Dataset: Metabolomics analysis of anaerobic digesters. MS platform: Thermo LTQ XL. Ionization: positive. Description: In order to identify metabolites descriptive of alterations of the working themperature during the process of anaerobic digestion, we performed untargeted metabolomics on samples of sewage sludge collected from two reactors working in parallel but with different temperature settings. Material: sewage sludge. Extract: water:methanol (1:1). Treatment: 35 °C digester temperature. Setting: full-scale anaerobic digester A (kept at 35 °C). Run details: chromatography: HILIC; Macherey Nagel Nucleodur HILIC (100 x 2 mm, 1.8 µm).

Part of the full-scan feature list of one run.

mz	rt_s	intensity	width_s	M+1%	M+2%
96.921	717	4.9e4	30	-	-
180.894	717	1.4e4	9	-	-
391.102	717	1.1e4	4	-	-
192.141	718	6.2e4	29	-	-
268.103	718	3.1e4	30	-	-
98.919	718	2.7e4	11	-	-
286.970	718	2.6e4	11	-	-
279.158	718	1.6e4	11	-	-
341.023	718	1.4e4	28	-	-
413.084	718	1.1e4	11	-	-
180.987	719	7.2e4	28	-	-
320.094	719	2.9e4	96	-	-
166.016	719	1.7e4	15	-	-
64.008	719	1.1e4	9	-	-
325.072	720	6.1e4	5	-	-
326.067	720	5.4e4	8	-	-
138.938	720	4.0e4	28	-	-
594.204	720	2.3e4	17	-	-
292.959	720	1.5e4	10	-	-
391.284	720	1.4e4	7	-	-
176.139	720	8.9e3	7	-	-
316.920	721	1.5e4	7	-	-
324.076	721	1.4e4	9	-	-
76.503	721	1.1e4	27	-	-
551.354	721	1.8e4	26	-	-
76.075	721	1.7e4	17	-	-
376.932	723	1.1e4	8	-	-
120.969	723	9.6e3	4	-	-
80.993	724	2.0e4	47	-	-
82.026	725	4.2e4	20	-	-
218.033	725	2.2e4	19	-	-
82.945	725	1.5e4	4	-	-
610.177	725	1.4e4	10	-	-
98.919	725	1.0e4	5	-	-
326.067	726	4.7e4	22	-	-
265.111	726	1.4e4	14	-	-
325.072	727	6.2e4	11	-	-
572.864	727	1.1e4	7	-	-
158.984	727	9.7e3	7	-	-
268.097	728	4.4e4	7	-	-
286.119	728	3.8e4	21	-	-
220.941	728	2.2e4	58	-	-
194.688	728	1.4e4	11	-	-
122.945	728	1.0e4	15	-	-
88.075	729	7.4e4	26	-	-
502.373	729	1.1e4	6	-	-
510.055	729	8.7e3	8	-	-
286.106	730	3.4e4	15	-	-
199.039	732	2.2e4	39	-	-
164.106	732	2.0e4	12	-	-
583.870	732	1.9e4	4	-	-
164.106	732	1.5e4	27	-	-
324.063	732	1.5e4	12	-	-
180.894	732	1.0e4	7	-	-
308.087	733	1.9e4	27	-	-
451.647	733	1.5e4	11	-	-
448.979	733	1.2e4	13	-	-
458.348	733	1.0e4	14	-	-
82.026	734	3.0e4	13	-	-
62.981	734	1.3e4	13	-	-
584.121	734	1.1e4	8	-	-
121.974	734	8.7e3	12	-	-
96.921	735	6.1e4	30	-	-
360.958	735	3.8e4	41	-	-
82.944	735	2.7e4	18	-	-
594.876	735	2.6e4	7	-	-
386.072	735	1.9e4	39	-	-
215.125	735	9.9e3	9	-	-
162.950	736	1.8e4	12	-	-
81.987	736	7.3e4	36	-	-
286.121	736	3.7e4	20	-	-
286.128	736	1.7e4	21	-	-
325.072	737	8.0e4	8	-	-
368.051	737	1.5e4	16	-	-
375.250	737	1.2e4	24	-	-
178.924	737	1.1e4	11	-	-
286.123	738	2.6e4	11	-	-
428.054	738	1.7e4	17	-	-
240.015	738	9.9e3	4	-	-
316.920	738	9.7e3	6	-	-
101.070	739	3.4e4	11	-	-
310.099	739	1.7e4	30	-	-
391.284	739	1.1e4	6	-	-
449.216	739	9.0e3	6	-	-
98.918	740	2.0e4	27	-	-
697.522	741	2.4e4	15	-	-
594.203	741	2.4e4	27	-	-
234.917	741	1.1e4	8	-	-
74.096	742	5.6e4	33	-	-
106.971	742	1.2e4	24	-	-
286.101	743	1.4e4	18	-	-
165.109	743	5.7e4	28	-	-
268.097	743	3.3e4	8	-	-
362.025	743	9.2e3	27	-	-
170.128	744	2.7e4	9	-	-
164.106	744	2.3e4	27	-	-
595.380	744	1.9e4	4	-	-
719.505	744	1.1e4	11	-	-
546.399	744	9.8e3	17	-	-
140.068	744	9.8e3	12	-	-
